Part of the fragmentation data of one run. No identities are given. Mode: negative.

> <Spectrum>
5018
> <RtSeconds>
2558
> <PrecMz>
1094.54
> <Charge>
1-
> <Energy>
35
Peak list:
  1048.27 1.000

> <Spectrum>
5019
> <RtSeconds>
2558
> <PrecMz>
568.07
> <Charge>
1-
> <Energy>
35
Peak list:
  544.47 0.044
  530.04 0.020
  522.14 0.030
  521.08 0.022
  500.78 0.031
  499.59 0.036
  498.74 0.025
  432.73 0.020
  348.82 0.028
  347.79 1.000
  304.17 0.251
  219.00 0.044
  207.06 0.173

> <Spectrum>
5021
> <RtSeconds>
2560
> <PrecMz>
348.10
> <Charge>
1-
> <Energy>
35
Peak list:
  305.12 0.064
  304.04 1.000
  290.91 0.239
  278.87 0.021
  208.08 0.040
  207.00 0.964

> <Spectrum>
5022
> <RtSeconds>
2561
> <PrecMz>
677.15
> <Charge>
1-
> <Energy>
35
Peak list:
  516.03 0.275
  515.01 1.000
  496.98 0.052
  353.03 0.025

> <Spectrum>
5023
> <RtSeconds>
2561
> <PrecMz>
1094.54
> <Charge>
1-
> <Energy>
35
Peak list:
  1048.29 1.000

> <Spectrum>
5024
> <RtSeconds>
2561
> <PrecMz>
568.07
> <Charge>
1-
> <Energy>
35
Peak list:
  548.97 0.041
  547.03 0.021
  522.70 0.064
  521.87 0.061
  348.75 0.056
  347.78 1.000
  304.08 0.169
  207.12 0.208

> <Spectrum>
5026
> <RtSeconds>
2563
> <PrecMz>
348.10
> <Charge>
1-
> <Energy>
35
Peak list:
  305.02 0.071
  303.99 1.000
  290.95 0.234
  278.97 0.021
  208.12 0.043
  206.99 0.927

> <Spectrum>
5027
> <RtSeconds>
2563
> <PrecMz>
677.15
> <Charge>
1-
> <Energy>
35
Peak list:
  515.99 0.243
  514.95 1.000
  496.97 0.052

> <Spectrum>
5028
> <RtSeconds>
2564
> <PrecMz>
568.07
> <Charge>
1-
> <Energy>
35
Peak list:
  522.91 0.027
  522.08 0.027
  520.62 0.040
  500.86 0.054
  348.90 0.029
  347.91 1.000
  322.97 0.025
  304.12 0.168
  218.83 0.042
  206.98 0.120

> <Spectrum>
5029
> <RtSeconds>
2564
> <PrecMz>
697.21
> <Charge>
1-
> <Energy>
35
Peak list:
  679.23 0.073
  663.28 0.088
  654.46 0.073
  653.67 0.087
  652.98 0.427
  652.15 0.143
  651.22 0.313
  650.33 0.071
  649.35 0.145
  640.80 0.105
  629.77 0.189
  627.86 0.160
  619.09 0.552
  602.42 0.149
  601.31 0.168
  600.33 0.129
  599.31 0.498
  594.11 0.311
  593.03 0.572
  574.76 0.075
  560.56 0.114
  548.18 0.074
  542.04 0.073
  538.88 0.143
  537.94 0.227
  537.09 0.163
  518.13 0.076
  470.09 0.119
  460.18 0.091
  416.13 0.111
  388.14 0.147
  347.84 1.000
  328.15 0.081
  303.82 0.212
  266.33 0.079
  207.04 0.206

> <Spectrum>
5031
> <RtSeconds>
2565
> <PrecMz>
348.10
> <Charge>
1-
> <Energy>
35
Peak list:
  305.10 0.071
  304.01 1.000
  290.89 0.233
  278.89 0.031
  208.07 0.039
  206.97 0.976

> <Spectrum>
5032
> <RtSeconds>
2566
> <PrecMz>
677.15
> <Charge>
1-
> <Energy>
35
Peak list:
  516.02 0.246
  514.99 1.000
  497.01 0.045

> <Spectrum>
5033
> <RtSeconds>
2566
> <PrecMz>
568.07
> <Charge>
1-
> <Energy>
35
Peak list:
  549.18 0.026
  548.05 0.025
  545.51 0.023
  521.61 0.079
  508.66 0.029
  500.23 0.024
  498.73 0.031
  432.70 0.030
  348.78 0.034
  347.84 1.000
  304.08 0.133
  219.04 0.027
  206.88 0.156

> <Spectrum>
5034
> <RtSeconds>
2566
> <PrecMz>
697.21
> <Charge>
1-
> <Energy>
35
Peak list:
  666.07 0.097
  663.18 0.197
  653.96 0.334
  653.10 0.907
  651.75 0.090
  650.99 0.092
  649.67 0.102
  640.83 0.233
  638.96 0.268
  629.75 0.143
  628.17 0.090
  626.88 0.149
  620.17 0.271
  618.96 0.653
  606.11 0.085
  601.29 0.217
  600.34 0.163
  599.41 1.000
  594.07 0.188
  593.01 0.750
  582.75 0.091
  582.10 0.326
  574.99 0.143
  559.43 0.116
  544.87 0.088
  538.00 0.075
  537.15 0.234
  504.12 0.098
  455.14 0.081
  424.98 0.099
  403.96 0.107
  347.93 0.537
  304.10 0.153
  270.16 0.093
  232.92 0.106
  207.05 0.199

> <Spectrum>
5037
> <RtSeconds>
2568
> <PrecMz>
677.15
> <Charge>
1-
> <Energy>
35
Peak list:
  516.11 0.237
  515.04 1.000
  496.90 0.034
  299.01 0.022

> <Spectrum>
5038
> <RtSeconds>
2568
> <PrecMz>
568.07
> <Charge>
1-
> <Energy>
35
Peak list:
  521.72 0.047
  520.80 0.031
  498.88 0.032
  416.44 0.031
  348.89 0.076
  347.81 1.000
  304.13 0.181
  218.92 0.034
  207.00 0.244

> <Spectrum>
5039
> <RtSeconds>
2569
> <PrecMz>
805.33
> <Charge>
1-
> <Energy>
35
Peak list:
  759.67 0.020
  758.63 0.028
  757.84 0.060
  745.51 0.025
  644.12 0.050
  643.12 1.000
  626.08 0.065
  625.08 0.675

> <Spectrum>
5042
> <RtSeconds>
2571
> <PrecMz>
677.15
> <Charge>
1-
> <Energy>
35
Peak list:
  630.94 0.021
  516.08 0.238
  515.00 1.000
  496.86 0.049

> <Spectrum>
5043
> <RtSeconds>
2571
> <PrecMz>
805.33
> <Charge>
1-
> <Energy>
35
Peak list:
  759.11 0.029
  757.85 0.029
  744.80 0.028
  685.20 0.029
  667.99 0.020
  644.24 0.040
  643.14 1.000
  626.32 0.074
  625.23 0.574
  611.24 0.024

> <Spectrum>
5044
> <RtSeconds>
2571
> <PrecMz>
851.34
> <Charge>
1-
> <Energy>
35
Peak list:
  832.85 0.340
  831.89 0.233
  829.40 0.202
  827.44 0.614
  822.59 0.250
  819.02 0.324
  817.21 0.636
  810.94 0.294
  808.80 0.189
  805.99 0.331
  804.78 0.977
  803.70 0.906
  802.79 0.469
  795.54 0.179
  785.10 0.241
  782.62 0.751
  781.06 1.000
  778.51 0.193
  774.19 0.239
  751.44 0.193
  747.65 0.178
  726.20 0.249
  687.93 0.195
  687.11 0.744
  684.12 0.249
  666.28 0.200
  646.07 0.244
  640.98 0.265
  633.63 0.169
  629.41 0.277
  615.71 0.199
  613.93 0.225
  608.28 0.160
  451.95 0.405
  288.66 0.159
  266.15 0.169

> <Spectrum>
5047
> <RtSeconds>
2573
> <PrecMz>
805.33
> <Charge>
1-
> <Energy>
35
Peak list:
  761.06 0.025
  759.30 0.044
  758.09 0.069
  744.93 0.043
  644.31 0.056
  643.10 1.000
  626.27 0.052
  625.13 0.701
  611.08 0.034

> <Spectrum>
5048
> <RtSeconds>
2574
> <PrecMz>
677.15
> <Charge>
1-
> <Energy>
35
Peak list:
  657.53 0.035
  574.25 0.025
  573.19 0.066
  516.09 0.196
  514.99 1.000
  496.84 0.037
  262.78 0.033

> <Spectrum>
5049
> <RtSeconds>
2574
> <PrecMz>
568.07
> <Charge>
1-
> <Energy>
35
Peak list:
  522.02 0.037
  521.28 0.021
  507.79 0.028
  500.71 0.079
  499.79 0.028
  348.87 0.054
  347.84 1.000
  324.98 0.024
  304.10 0.112
  207.07 0.151

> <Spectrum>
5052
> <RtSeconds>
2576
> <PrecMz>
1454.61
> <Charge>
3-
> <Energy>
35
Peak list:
  1437.69 0.421
  1435.13 0.394
  1434.46 0.669
  1433.58 1.000
  1432.71 0.610
  1431.78 0.355
  1429.58 0.282
  1428.75 0.621
  1427.98 0.474
  1427.14 0.955
  1426.20 0.372
  1423.42 0.521
  1422.51 0.977
  1421.35 0.339
  1419.68 0.296
  1418.94 0.283
  1418.34 0.135
  1417.65 0.211
  1416.97 0.430
  1416.35 0.481
  1415.60 0.394
  1414.11 0.214
  1413.08 0.459
  1412.23 0.125
  1411.42 0.283
  1410.73 0.185
  1407.55 0.280
  1406.58 0.151
  1405.61 0.247
  1404.56 0.207
  1402.25 0.167
  1401.35 0.265
  1399.26 0.163
  1283.99 0.115
  1268.76 0.156
  1096.08 0.210

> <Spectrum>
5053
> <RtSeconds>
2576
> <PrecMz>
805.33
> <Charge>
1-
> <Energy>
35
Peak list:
  787.09 0.025
  785.45 0.029
  759.07 0.062
  758.12 0.063
  757.33 0.042
  745.18 0.031
  667.86 0.020
  651.03 0.020
  644.36 0.035
  643.22 1.000
  626.29 0.058
  625.10 0.486
  584.00 0.035
  551.04 0.029

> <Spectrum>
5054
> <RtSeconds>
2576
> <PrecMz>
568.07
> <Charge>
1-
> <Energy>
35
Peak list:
  551.41 0.021
  525.03 0.021
  522.97 0.024
  510.71 0.035
  508.74 0.034
  506.30 0.032
  500.88 0.056
  498.70 0.027
  484.47 0.052
  432.46 0.030
  347.99 1.000
  326.77 0.023
  324.84 0.025
  304.44 0.022
  303.84 0.140
  218.90 0.040
  207.01 0.215

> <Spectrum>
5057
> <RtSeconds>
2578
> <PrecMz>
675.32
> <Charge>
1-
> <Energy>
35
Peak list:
  658.11 0.039
  657.18 0.179
  644.85 0.031
  641.97 0.022
  637.47 0.031
  632.14 0.022
  630.89 0.037
  629.28 0.169
  628.13 0.067
  615.21 0.051
  607.18 0.030
  606.37 0.070
  599.21 0.031
  597.35 0.028
  591.83 0.092
  590.81 0.024
  590.04 0.033
  585.73 0.034
  574.17 0.180
  573.20 1.000
  528.85 0.024
  495.09 0.094
  487.24 0.034
  483.78 0.021
  464.97 0.024
  452.05 0.021
  433.32 0.021
  411.14 0.105
  349.92 0.025
  327.04 0.026
  322.84 0.025
  262.86 0.170
  258.86 0.026
  221.06 0.124

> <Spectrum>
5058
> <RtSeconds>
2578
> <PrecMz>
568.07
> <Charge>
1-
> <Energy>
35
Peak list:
  531.40 0.021
  521.74 0.083
  520.07 0.027
  510.40 0.021
  500.72 0.053
  499.08 0.024
  432.68 0.043
  347.76 1.000
  304.17 0.119
  219.20 0.022
  207.01 0.207

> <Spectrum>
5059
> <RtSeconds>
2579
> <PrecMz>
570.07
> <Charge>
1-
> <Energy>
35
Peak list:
  526.65 0.026
  523.73 0.036
  522.82 0.023
  510.97 0.025
  502.82 0.056
  501.55 0.043
  500.30 0.043
  487.05 0.028
  469.10 0.025
  435.01 0.030
  432.66 0.060
  409.21 0.020
  349.91 0.043
  348.89 0.283
  347.85 1.000
  305.74 0.024
  304.85 0.026
  304.00 0.108
  209.18 0.020
  207.06 0.246

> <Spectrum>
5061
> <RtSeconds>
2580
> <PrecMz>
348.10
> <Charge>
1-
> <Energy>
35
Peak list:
  305.09 0.046
  304.00 1.000
  290.86 0.250
  278.91 0.026
  208.04 0.029
  206.97 0.962

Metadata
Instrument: Thermo Scientific LTQ FT
Repository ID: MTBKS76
